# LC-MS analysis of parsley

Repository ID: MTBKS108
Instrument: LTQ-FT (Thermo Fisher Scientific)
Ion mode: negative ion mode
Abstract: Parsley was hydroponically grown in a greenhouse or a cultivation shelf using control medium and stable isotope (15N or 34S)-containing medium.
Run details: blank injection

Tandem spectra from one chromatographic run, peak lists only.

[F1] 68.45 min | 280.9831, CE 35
263.1551: 1.00
265.0497: 0.93
236.9646: 0.39
261.1598: 0.18
239.2473: 0.10
197.1537: 0.06
253.3078: 0.04
225.2403: 0.04
279.1368: 0.03
221.1356: 0.02
194.0513: 0.02

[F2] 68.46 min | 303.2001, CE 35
285.2441: 1.00
287.2988: 0.03
259.1564: 0.02
283.0468: 0.02
229.2251: 0.01

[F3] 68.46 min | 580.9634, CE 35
381.2415: 1.00
537.1996: 0.67
483.8948: 0.57
281.1392: 0.55
540.9307: 0.46
331.1334: 0.36
517.3314: 0.34
428.7237: 0.34
366.1646: 0.32
518.3964: 0.25
333.9857: 0.25
365.0781: 0.25
561.2083: 0.23
339.9520: 0.23
527.2185: 0.22
168.9281: 0.21
535.1252: 0.21
509.5709: 0.21
422.8681: 0.19
437.4764: 0.19
563.1164: 0.18
561.9788: 0.17
493.3525: 0.17
478.9736: 0.16
523.6405: 0.15
543.3987: 0.15
457.3348: 0.14
534.2742: 0.14
513.1396: 0.14
387.3818: 0.13
339.1697: 0.12
255.1144: 0.12
433.4986: 0.12
544.0364: 0.10
425.3425: 0.09
382.9168: 0.09

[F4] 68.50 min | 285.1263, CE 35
267.0574: 1.00
241.2463: 0.53
269.2182: 0.16
268.1552: 0.08
249.2960: 0.06
239.2840: 0.06
223.1611: 0.05
225.0434: 0.04
205.0904: 0.02
240.2142: 0.02
220.9400: 0.02
209.1167: 0.02
129.0442: 0.02
219.0990: 0.01

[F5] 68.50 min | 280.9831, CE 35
263.1171: 1.00
265.0768: 0.89
237.2594: 0.28
234.7668: 0.11
261.9426: 0.08
184.1214: 0.07
260.9500: 0.06
137.0967: 0.06
239.0552: 0.06
96.9988: 0.05
183.1215: 0.04
276.8354: 0.03
179.0596: 0.02
221.0642: 0.02
223.1651: 0.02
197.1181: 0.02
199.1210: 0.02
236.1357: 0.02
233.1287: 0.02
209.0808: 0.01
105.1429: 0.01
150.1581: 0.01
162.9023: 0.01
208.0915: 0.01

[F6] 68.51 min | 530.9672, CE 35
331.0425: 1.00
281.0050: 0.95
485.0837: 0.71
470.3471: 0.66
513.1877: 0.57
495.1063: 0.50
462.9048: 0.44
512.2454: 0.44
168.8299: 0.42
434.1434: 0.38
486.4631: 0.37
516.4544: 0.34
522.4214: 0.33
219.0709: 0.33
175.0230: 0.24
301.3697: 0.22
458.0936: 0.21
501.2612: 0.20
417.2098: 0.20
277.1393: 0.19
380.9480: 0.18
325.0834: 0.17
487.4067: 0.15
480.5475: 0.13
339.0365: 0.12
337.1964: 0.12
507.3721: 0.11
305.2641: 0.11
471.6503: 0.09
383.0585: 0.09
493.5752: 0.09
363.2458: 0.09
352.1369: 0.09
497.3210: 0.08
399.2410: 0.08
282.0172: 0.08

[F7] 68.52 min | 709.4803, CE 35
447.2026: 1.00
642.3699: 0.62
656.0287: 0.40
690.7780: 0.35
664.5863: 0.35
652.3232: 0.30
691.5616: 0.29
683.7511: 0.23
648.6381: 0.21
653.0938: 0.19
281.8099: 0.17
660.4550: 0.16
625.7078: 0.15
448.4579: 0.14
647.6689: 0.13
674.7502: 0.13
589.3766: 0.11
627.0477: 0.10
649.9662: 0.10
337.2386: 0.09
384.1794: 0.08
379.4122: 0.08
667.0143: 0.08
528.2974: 0.08
614.4297: 0.06

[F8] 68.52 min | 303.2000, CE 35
285.2803: 1.00
287.2928: 0.04
259.1783: 0.01

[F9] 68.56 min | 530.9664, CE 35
487.1400: 1.00
331.1282: 0.80
470.3047: 0.75
281.1096: 0.67
495.0297: 0.57
441.1211: 0.52
485.2203: 0.43
268.9252: 0.39
507.7519: 0.38
485.9947: 0.35
219.1259: 0.33
493.9426: 0.31
511.5333: 0.30
436.3416: 0.29
425.0656: 0.29
469.3694: 0.28
471.2507: 0.26
467.0529: 0.24
394.2352: 0.23
413.4768: 0.23
446.0764: 0.19
451.4440: 0.19
181.8267: 0.18
447.3156: 0.17
434.2441: 0.16
456.2313: 0.16
466.2223: 0.15
439.2142: 0.14
402.8198: 0.14
439.9897: 0.14
512.3229: 0.14
390.7230: 0.14
513.4649: 0.14
381.3301: 0.13
398.0500: 0.13
383.3683: 0.12

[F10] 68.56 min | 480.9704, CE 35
331.0441: 1.00
436.8813: 0.80
463.4329: 0.52
281.1262: 0.51
435.2723: 0.45
245.1309: 0.37
262.0963: 0.27
462.5543: 0.25
471.3476: 0.24
419.3235: 0.21
218.7996: 0.20
441.2724: 0.20
422.7946: 0.20
444.1333: 0.19
460.9559: 0.18
377.1177: 0.18
445.3420: 0.17
477.0974: 0.13
399.0805: 0.13
349.6703: 0.13
294.9893: 0.12
390.2397: 0.11
152.8968: 0.10
333.2571: 0.10
418.4372: 0.10
212.8788: 0.10
211.0558: 0.10
319.2382: 0.07
413.1668: 0.06
297.1143: 0.05
168.9629: 0.05
255.8898: 0.04

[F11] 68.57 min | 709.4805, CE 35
279.2634: 1.00
280.3226: 0.83
448.3127: 0.15
657.0433: 0.15
454.3199: 0.09
693.9359: 0.07
661.1552: 0.07
663.7673: 0.07
379.2308: 0.07
441.3978: 0.06
647.4785: 0.06
691.2505: 0.05
383.2520: 0.05
567.7964: 0.04
690.0596: 0.04
400.8900: 0.04
435.9241: 0.04
637.2774: 0.03
293.1154: 0.03
619.7145: 0.03
674.4069: 0.03
703.9983: 0.03
650.0931: 0.03
460.2233: 0.03
317.1769: 0.03
543.3030: 0.03
592.1268: 0.03
597.0860: 0.02
671.1712: 0.02
642.1513: 0.02
606.2309: 0.02

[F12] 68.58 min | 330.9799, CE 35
313.2480: 1.00
312.2849: 0.21
285.0980: 0.13
235.0215: 0.07
271.2114: 0.06
213.2690: 0.06
267.8677: 0.05
297.3422: 0.04
293.2902: 0.03
201.0982: 0.03
262.2708: 0.03
247.0305: 0.03
187.1802: 0.03
284.1726: 0.02
303.0451: 0.02
172.1736: 0.02
211.2209: 0.02
215.1342: 0.02
185.2169: 0.02
262.9903: 0.02
164.0491: 0.02
289.1034: 0.02
184.0633: 0.02
311.1595: 0.02
290.7983: 0.01
162.0033: 0.01
180.9128: 0.01
142.8530: 0.01

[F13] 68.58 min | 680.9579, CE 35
330.9259: 1.00
430.7264: 0.88
554.6262: 0.83
636.5709: 0.80
663.4124: 0.74
416.5021: 0.64
634.0524: 0.62
621.6821: 0.53
281.0856: 0.51
381.2628: 0.50
403.2236: 0.49
600.3941: 0.44
662.7443: 0.43
642.0767: 0.41
593.0345: 0.41
658.8294: 0.39
637.8085: 0.34
661.5161: 0.32
343.4105: 0.31
659.8023: 0.31
260.1506: 0.30
330.0337: 0.30
425.4164: 0.28
651.6388: 0.26
342.0693: 0.26
496.2667: 0.24
619.4190: 0.22
528.5287: 0.18
455.3599: 0.14

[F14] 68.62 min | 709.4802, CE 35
279.2659: 1.00
280.2241: 0.31
447.3048: 0.14
448.3948: 0.07
691.8290: 0.05
560.2748: 0.05
672.5160: 0.05
383.7968: 0.05
498.8654: 0.05
690.8949: 0.03
583.5003: 0.03
700.8678: 0.03
665.9798: 0.03
380.2558: 0.03
656.2252: 0.02
527.9605: 0.02
666.9761: 0.02
488.4319: 0.02
663.7922: 0.01
581.0321: 0.01
619.5574: 0.01

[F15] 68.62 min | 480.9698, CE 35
281.0042: 1.00
463.3117: 0.88
331.0261: 0.48
462.3200: 0.32
435.2821: 0.30
437.2905: 0.29
245.0885: 0.26
168.8335: 0.25
444.3708: 0.20
420.4118: 0.19
311.1479: 0.14
409.1429: 0.14
423.1214: 0.12
407.9408: 0.11
434.4221: 0.11
419.2856: 0.11
329.3254: 0.11
436.3895: 0.10
461.0505: 0.10
418.1267: 0.09
239.0360: 0.08
451.2223: 0.08
412.3783: 0.07
464.9129: 0.07
321.3097: 0.05
403.2842: 0.05
257.1298: 0.05
391.0315: 0.05
229.2322: 0.05
363.4020: 0.05
357.0297: 0.05
233.2249: 0.04
377.9945: 0.04
440.9062: 0.04
445.0100: 0.03
242.0425: 0.03

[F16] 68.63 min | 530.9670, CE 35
280.9429: 1.00
381.1902: 0.86
331.1912: 0.74
510.7059: 0.68
434.1063: 0.65
494.1545: 0.49
169.1283: 0.44
435.3182: 0.36
485.5821: 0.35
369.0457: 0.33
185.2140: 0.29
269.0811: 0.28
512.2009: 0.27
515.3122: 0.25
487.5820: 0.25
513.2267: 0.23
457.9780: 0.21
361.1486: 0.20
286.3193: 0.20
457.0665: 0.19
439.2864: 0.19
484.7997: 0.19
417.1819: 0.18
453.4510: 0.17
196.2213: 0.16
472.8831: 0.15
254.1250: 0.15
261.2129: 0.15
502.4059: 0.15
321.1595: 0.15
462.8662: 0.13
422.9685: 0.13
376.0958: 0.12
497.4945: 0.10
384.9077: 0.09
219.0046: 0.08

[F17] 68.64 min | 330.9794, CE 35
313.2822: 1.00
269.2975: 0.20
311.2082: 0.09
285.1838: 0.07
271.2420: 0.07
229.2308: 0.04
294.3027: 0.04
315.3134: 0.04
273.1470: 0.03
297.0270: 0.03
268.2746: 0.03
107.1085: 0.02
172.1902: 0.02
243.1179: 0.02
174.9360: 0.02
199.9945: 0.02
195.1349: 0.02
272.1654: 0.02
293.3039: 0.02
112.9922: 0.02
257.2315: 0.01
211.1078: 0.01
295.3602: 0.01

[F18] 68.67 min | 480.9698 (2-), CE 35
331.1266: 1.00
281.0435: 0.98
444.4716: 0.92
463.2909: 0.61
168.9135: 0.47
435.3570: 0.44
245.2755: 0.36
309.2616: 0.36
309.9730: 0.34
437.4241: 0.34
259.1917: 0.32
462.5457: 0.27
419.2505: 0.25
434.2482: 0.23
465.4488: 0.23
451.5298: 0.22
364.9960: 0.21
423.1775: 0.17
246.0846: 0.15
407.5948: 0.14
448.4660: 0.13
293.2123: 0.12
392.4323: 0.11
436.2710: 0.11
405.4840: 0.11
365.6931: 0.10
152.8538: 0.09
264.0915: 0.08
339.0320: 0.08
381.2157: 0.08
447.3927: 0.07
390.5630: 0.07
287.0905: 0.07
413.1093: 0.06
418.2485: 0.06
222.9662: 0.05

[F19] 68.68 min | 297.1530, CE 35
183.0542: 1.00
279.0881: 0.76
253.2475: 0.51
281.0514: 0.23
197.9884: 0.14
235.0808: 0.12
184.1356: 0.10
261.9482: 0.09
224.9922: 0.08
233.2049: 0.08
251.2385: 0.07
276.9837: 0.06
170.1594: 0.06
239.0051: 0.05
211.9093: 0.04
185.0832: 0.03
223.2282: 0.03
241.0371: 0.03
167.0500: 0.03
264.9775: 0.02
231.0449: 0.02
87.1011: 0.02
252.0211: 0.01
124.9763: 0.01
197.0110: 0.01

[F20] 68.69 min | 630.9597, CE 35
612.1413: 1.00
381.0930: 0.86
483.4302: 0.80
591.2018: 0.78
532.2074: 0.77
613.2838: 0.74
495.1450: 0.66
481.2189: 0.60
566.7354: 0.47
584.4746: 0.34
596.0333: 0.32
331.1381: 0.31
428.3857: 0.30
544.3610: 0.30
501.0022: 0.26
444.5302: 0.22
389.3885: 0.21
486.1412: 0.21
570.7595: 0.20
457.4478: 0.19
318.3072: 0.18
248.9315: 0.17
563.2092: 0.14

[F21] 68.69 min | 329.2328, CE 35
311.2415: 1.00
293.2803: 0.23
285.1398: 0.13
211.0164: 0.13
308.9780: 0.10
171.0700: 0.08
267.2040: 0.07
257.1949: 0.05
270.8451: 0.05
269.2268: 0.05
260.9042: 0.04
199.1778: 0.04
285.8047: 0.04
187.9219: 0.04
243.0785: 0.03
201.0849: 0.03
229.2438: 0.03
173.2210: 0.03
193.1582: 0.02
213.1544: 0.02
241.1485: 0.02
225.0208: 0.02
303.0278: 0.02
114.9577: 0.02
299.0228: 0.02
283.2042: 0.02
226.9334: 0.02
265.0385: 0.02
314.2683: 0.01
100.8632: 0.01
232.9108: 0.01
142.9374: 0.01
99.0534: 0.01
125.0882: 0.01
301.1427: 0.01
122.9991: 0.01

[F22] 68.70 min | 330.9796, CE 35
313.2237: 1.00
285.2831: 0.10
311.8409: 0.09
287.2225: 0.07
269.0297: 0.06
241.1488: 0.04
235.0522: 0.04
267.8131: 0.04
128.9641: 0.04
213.2031: 0.04
301.2320: 0.03
109.0510: 0.03
263.2609: 0.03
303.1232: 0.02
325.2088: 0.02
253.1777: 0.02
142.9234: 0.02
181.0607: 0.02
116.0016: 0.01
201.1236: 0.01
156.1644: 0.01
283.3492: 0.01
259.1053: 0.01
237.1384: 0.01
279.0300: 0.01
127.0487: 0.01

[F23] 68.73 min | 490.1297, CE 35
454.2443: 1.00
444.1339: 0.05
446.1477: 0.05
471.4037: 0.05
472.3930: 0.04
480.3045: 0.03
401.1242: 0.02
393.4344: 0.02
443.4724: 0.02
417.9975: 0.02
386.3972: 0.02
428.4717: 0.02
306.3701: 0.02
476.9064: 0.01
159.0585: 0.01
329.0321: 0.01
452.2384: 0.01
376.8309: 0.01
359.2332: 0.01
257.0396: 0.01
213.2696: 0.01

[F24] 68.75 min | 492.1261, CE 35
456.1979: 1.00
445.3413: 0.86
454.2099: 0.39
446.4117: 0.39
374.0850: 0.08
473.3460: 0.07
476.3983: 0.05
293.0768: 0.05
472.0978: 0.03
343.1891: 0.02
394.1142: 0.02
411.3219: 0.02
474.2252: 0.02
283.3274: 0.02
418.7899: 0.02
417.7271: 0.02
365.3961: 0.02
407.0987: 0.01
475.1075: 0.01
360.8564: 0.01
347.3929: 0.01
456.8408: 0.01
463.1387: 0.01

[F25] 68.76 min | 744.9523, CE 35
681.0837: 1.00
508.3654: 0.70
507.3083: 0.43
725.0591: 0.14
280.3340: 0.08
506.6633: 0.07
673.0396: 0.05
278.3203: 0.05
414.3724: 0.05
699.8548: 0.05
509.3749: 0.04
734.5016: 0.04
698.3361: 0.03
676.8455: 0.02
718.0949: 0.02
391.3703: 0.02
713.8694: 0.02
730.5105: 0.02
741.6548: 0.02
684.9549: 0.02
657.4919: 0.01
709.6547: 0.01
608.9285: 0.01
615.4335: 0.01
584.0656: 0.01
483.5314: 0.01
489.2378: 0.01
456.3967: 0.01
708.5057: 0.01
447.5334: 0.01

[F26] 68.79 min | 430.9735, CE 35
168.9938: 1.00
385.3504: 0.80
413.0957: 0.55
281.0590: 0.44
415.2998: 0.41
387.1977: 0.39
317.0284: 0.26
225.0335: 0.26
412.3342: 0.26
268.9792: 0.25
395.1000: 0.22
411.2257: 0.21
342.0814: 0.18
414.2516: 0.18
275.0424: 0.16
421.2921: 0.16
231.1927: 0.15
391.4456: 0.15
393.4011: 0.12
341.0634: 0.12
277.1772: 0.10
357.3325: 0.09
327.1700: 0.08
402.1059: 0.08
344.8262: 0.08
318.2784: 0.08
358.8944: 0.07
192.8311: 0.07
273.9675: 0.07
335.1096: 0.06
370.4096: 0.06
352.1696: 0.06
331.1384: 0.06
299.0984: 0.06
181.0306: 0.06
240.8870: 0.06

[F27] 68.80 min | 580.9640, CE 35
521.2272: 1.00
485.3110: 0.79
562.5699: 0.78
331.0255: 0.65
380.0222: 0.57
508.1535: 0.57
554.2969: 0.52
537.3276: 0.51
534.7792: 0.49
545.2890: 0.48
280.9741: 0.45
563.2560: 0.42
540.8922: 0.41
500.1030: 0.36
269.0443: 0.25
497.0121: 0.24
406.2147: 0.24
523.5199: 0.23
544.2864: 0.23
514.0377: 0.23
421.2913: 0.22
330.3257: 0.22
477.5100: 0.21
563.8832: 0.20
484.3248: 0.15
173.2257: 0.15
282.0929: 0.12
492.6666: 0.11
509.1545: 0.10
435.4331: 0.08

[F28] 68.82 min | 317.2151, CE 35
299.3446: 1.00
270.9924: 0.04
273.1244: 0.02
255.1165: 0.01
298.1085: 0.01
259.2255: 0.01

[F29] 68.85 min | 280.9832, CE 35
237.1057: 1.00
265.1951: 0.92
263.1125: 0.63
236.1293: 0.21
261.1689: 0.13
213.1299: 0.09
239.2355: 0.07
183.8287: 0.05
277.0488: 0.04
169.0822: 0.04
130.9225: 0.04
211.0603: 0.02
188.9633: 0.02
120.9323: 0.02

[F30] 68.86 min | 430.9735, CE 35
413.1898: 1.00
385.1978: 0.80
281.1100: 0.65
317.2943: 0.51
384.2423: 0.50
169.0756: 0.50
386.7604: 0.48
335.2969: 0.38
402.3958: 0.27
252.1670: 0.23
140.8380: 0.21
230.9551: 0.20
243.0445: 0.18
392.2691: 0.17
422.0388: 0.16
225.0760: 0.15
302.0869: 0.14
236.0349: 0.14
357.1674: 0.12
337.4103: 0.11
399.2155: 0.11
299.2159: 0.10
362.6884: 0.10
412.0331: 0.10
206.8873: 0.10
303.1774: 0.09
154.9168: 0.09
237.1223: 0.09
425.0606: 0.08
380.9187: 0.08
410.8352: 0.08
210.1729: 0.08
285.7484: 0.08
365.1871: 0.08
409.1101: 0.08
370.3935: 0.07

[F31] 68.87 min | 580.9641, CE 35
562.6728: 1.00
281.0852: 0.80
168.9467: 0.42
375.0316: 0.39
421.7313: 0.38
537.0561: 0.34
359.1660: 0.32
380.9628: 0.27
517.1035: 0.25
533.9628: 0.19
553.5442: 0.18
246.0588: 0.17
269.2033: 0.15
545.3250: 0.15
519.3123: 0.14
534.7965: 0.14
564.3146: 0.13
331.1437: 0.13
389.2709: 0.12
522.2400: 0.12
484.3571: 0.12
218.9860: 0.11
480.2720: 0.11
500.9413: 0.10
485.2678: 0.10
390.2335: 0.10
353.3004: 0.10
523.3699: 0.10
235.0751: 0.10
521.5757: 0.09
495.6904: 0.08
241.2418: 0.06

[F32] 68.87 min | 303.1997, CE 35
285.2832: 1.00
287.2177: 0.04
256.9376: 0.01
261.2336: 0.01
258.8093: 0.01

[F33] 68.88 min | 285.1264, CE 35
267.1219: 1.00
241.1876: 0.44
269.1621: 0.38
223.1702: 0.10
249.3008: 0.06
225.2161: 0.05
209.0503: 0.04
213.1629: 0.04
197.0087: 0.03
265.0992: 0.03
239.2194: 0.03
227.1083: 0.02
129.1663: 0.02
153.1225: 0.02
255.2135: 0.02
211.2695: 0.02
172.9883: 0.01
80.9847: 0.01
116.9610: 0.01
246.9929: 0.01
270.0710: 0.01
242.2007: 0.01

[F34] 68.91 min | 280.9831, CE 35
265.0433: 1.00
237.0176: 0.78
263.0507: 0.55
264.0245: 0.14
163.7960: 0.05
261.0720: 0.05
197.8673: 0.04
219.2445: 0.04
208.1823: 0.03
97.0452: 0.03
207.0824: 0.02
234.0238: 0.02
244.9141: 0.02

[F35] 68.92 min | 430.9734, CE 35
281.1520: 1.00
385.9497: 0.45
412.7195: 0.40
168.9439: 0.35
384.8290: 0.31
413.3347: 0.28
215.2160: 0.20
371.0958: 0.17
393.8918: 0.16
158.8060: 0.14
312.1105: 0.13
415.1377: 0.13
414.2337: 0.12
397.7200: 0.12
394.7297: 0.11
365.2349: 0.11
187.1630: 0.11
297.1101: 0.10
160.9557: 0.10
340.0884: 0.09
387.4749: 0.09
299.3307: 0.08
400.0743: 0.08
368.2929: 0.08
327.1729: 0.06
346.6887: 0.05
373.3368: 0.05
282.2849: 0.05
331.3531: 0.05
352.8190: 0.05
257.8434: 0.04
283.1388: 0.04
341.2213: 0.04
356.3886: 0.04
366.2787: 0.03
396.3385: 0.03

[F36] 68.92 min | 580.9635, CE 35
562.3090: 1.00
535.1815: 0.83
563.3366: 0.55
319.0615: 0.38
545.2164: 0.36
536.4880: 0.33
534.5479: 0.33
488.3585: 0.31
511.7131: 0.31
221.9212: 0.30
281.0175: 0.29
330.9650: 0.28
431.3177: 0.26
496.9838: 0.25
434.0822: 0.22
484.1322: 0.22
383.3115: 0.21
537.3542: 0.19
533.1129: 0.17
517.2027: 0.17
501.3679: 0.15
332.8840: 0.15
440.4545: 0.14
351.3564: 0.12
552.9030: 0.11
381.3060: 0.11
520.0862: 0.11
544.1773: 0.07
507.8779: 0.07
457.4349: 0.06
513.2945: 0.06
541.2913: 0.06

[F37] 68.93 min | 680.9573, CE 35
431.2478: 1.00
663.0604: 0.77
280.9589: 0.66
642.1341: 0.53
380.9818: 0.51
280.0519: 0.45
623.4789: 0.39
587.9628: 0.28
511.3386: 0.25
645.5081: 0.23
481.1401: 0.22
549.2596: 0.22
592.2833: 0.21
634.3333: 0.20
661.1974: 0.19
586.4196: 0.18
545.0566: 0.17
369.1168: 0.16
192.8889: 0.15
258.1758: 0.15
509.7118: 0.15
300.8507: 0.15
601.6691: 0.14
219.0517: 0.13
231.2204: 0.12
664.7540: 0.09
319.3664: 0.09
585.0996: 0.08
331.0574: 0.08

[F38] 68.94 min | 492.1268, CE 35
456.1963: 1.00
454.2456: 0.64
445.3977: 0.40
446.2645: 0.30
447.4837: 0.10
343.1765: 0.07
473.9838: 0.06
475.0219: 0.03
423.7033: 0.03
448.1643: 0.02
379.4438: 0.02
373.9409: 0.02
293.1627: 0.01

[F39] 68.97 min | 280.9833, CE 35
263.2684: 1.00
265.1832: 0.86
253.1901: 0.09
235.1151: 0.09
160.9578: 0.06
137.0392: 0.06
212.9508: 0.05
207.1033: 0.05
183.0278: 0.05
115.1167: 0.04
245.1646: 0.04
265.9372: 0.03
128.9302: 0.03
158.9489: 0.03

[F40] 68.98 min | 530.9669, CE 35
513.1895: 1.00
331.0633: 0.95
280.9862: 0.90
484.4712: 0.85
486.1457: 0.56
494.0089: 0.47
523.1711: 0.32
219.0835: 0.31
510.8384: 0.31
471.2258: 0.27
225.2851: 0.26
168.9489: 0.25
269.1393: 0.22
462.8073: 0.22
485.2016: 0.21
491.2739: 0.19
516.3994: 0.18
374.1725: 0.16
283.0789: 0.16
256.9643: 0.16
271.2243: 0.15
333.0117: 0.15
503.9610: 0.13
431.1154: 0.10
324.9794: 0.10
417.4766: 0.09
298.0562: 0.08
455.0603: 0.08
243.0590: 0.08
509.2082: 0.08
517.2986: 0.08
495.5419: 0.08
228.1872: 0.07
434.0729: 0.07
446.8490: 0.07
432.3781: 0.07
